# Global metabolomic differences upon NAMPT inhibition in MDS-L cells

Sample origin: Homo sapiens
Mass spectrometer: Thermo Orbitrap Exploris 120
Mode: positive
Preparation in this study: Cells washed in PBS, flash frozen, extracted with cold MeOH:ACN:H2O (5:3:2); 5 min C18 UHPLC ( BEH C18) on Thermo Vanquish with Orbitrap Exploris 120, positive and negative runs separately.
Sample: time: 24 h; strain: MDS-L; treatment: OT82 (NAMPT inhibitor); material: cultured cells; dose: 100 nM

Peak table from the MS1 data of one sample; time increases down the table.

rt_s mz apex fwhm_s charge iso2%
93 265.886 7.5e4 9 - -
93 501.807 3.5e4 5 - -
93 466.817 3.2e4 10 - -
93 371.101 3.1e4 31 - -
93 141.995 3.0e4 3 - -
93 523.768 3.0e4 7 - -
93 184.961 1.6e5 30 - -
93 119.528 1.3e5 51 - -
93 254.949 1.3e5 28 - -
93 217.003 8.9e4 17 - -
93 208.944 7.5e4 19 - -
93 278.872 5.6e4 7 - -
93 172.996 5.6e4 12 - -
93 262.857 2.9e4 4 - -
94 330.163 9.0e4 65 - -
94 163.940 8.4e4 22 - -
94 201.008 4.8e4 12 - -
94 120.027 3.2e4 9 - -
94 261.891 1.0e5 11 - -
94 112.520 7.7e4 9 - -
94 101.060 5.2e4 54 - -
94 146.982 4.5e4 11 - -
94 99.056 3.3e4 12 - -
94 405.239 9.3e4 65 - -
94 87.044 4.0e4 18 - -
94 570.713 5.2e4 6 - -
94 255.876 3.3e4 10 - -
95 252.886 1.4e5 7 - -
95 177.972 4.1e4 15 - -
95 217.034 3.4e4 12 - -
95 291.378 9.7e4 14 - -
95 101.012 9.3e4 1 - -
95 264.381 8.3e4 9 - -
95 267.385 4.2e4 12 - -
95 258.404 4.6e4 8 - -
95 154.475 3.7e4 9 - -
96 133.050 3.6e4 32 - -
96 101.012 9.0e4 3 - -
96 203.972 3.6e4 19 - -
96 99.034 3.2e4 15 - -
96 361.222 1.8e5 66 - -
96 119.029 4.7e4 2 - -
96 111.044 3.9e4 16 - -
96 149.988 3.4e4 10 - -
97 170.096 1.6e5 65 - -
97 172.097 3.1e4 19 - -
97 98.016 3.4e4 8 - -
98 257.408 3.1e4 3 - -
98 112.039 4.0e4 4 - -
98 274.392 3.1e4 6 - -
99 172.996 3.8e4 5 - -
99 155.993 3.8e4 4 - -
99 124.039 1.4e5 61 - -
99 103.039 1.3e5 51 - -
99 118.050 5.7e4 24 - -
99 200.991 3.5e4 3 - -
99 89.002 3.1e4 3 - -
99 157.013 4.8e4 8 - -
99 142.050 3.4e4 8 - -
100 229.907 3.1e4 5 - -
100 157.086 3.1e4 22 - -
101 99.044 8.5e4 53 - -
101 143.034 1.2e5 57 - -
101 112.520 7.0e4 5 - -
101 129.055 6.5e4 6 - -
101 160.097 3.9e4 32 - -
101 101.012 7.2e4 4 - -
101 127.039 4.2e5 66 1 -
101 139.050 3.1e4 5 - -
102 144.066 1.1e5 61 - -
102 106.086 5.4e4 55 - -
102 194.118 3.6e5 2 - -
102 128.071 8.1e4 65 - -
102 812.004 6.0e4 1 - -
103 114.055 7.6e4 56 - -
103 210.112 4.8e4 4 - -
103 195.123 4.9e4 2 - -
103 247.167 4.5e5 1 1 -
103 220.118 4.3e5 2 1 -
103 242.100 6.4e4 2 - -
103 79.997 4.3e4 6 - -
103 213.960 4.2e4 28 - -
103 146.081 3.9e4 18 - -
103 231.970 3.7e4 5 - -
103 154.475 3.2e4 5 - -
103 258.404 3.0e4 5 - -
103 173.078 2.0e5 2 - -
103 178.123 8.2e4 1 - -
103 151.097 4.6e4 1 - -
103 157.964 4.1e4 6 - -
103 172.996 3.2e4 4 - -
103 494.812 3.2e4 2 - -
103 297.243 3.0e4 9 - -
104 184.058 6.5e4 4 - -
104 147.031 5.1e4 6 - -
104 208.133 4.6e4 1 - -
104 243.183 9.2e4 1 - -
104 101.012 7.5e4 5 - -
104 256.850 1.4e5 1 3 -
104 133.975 6.7e4 49 - -
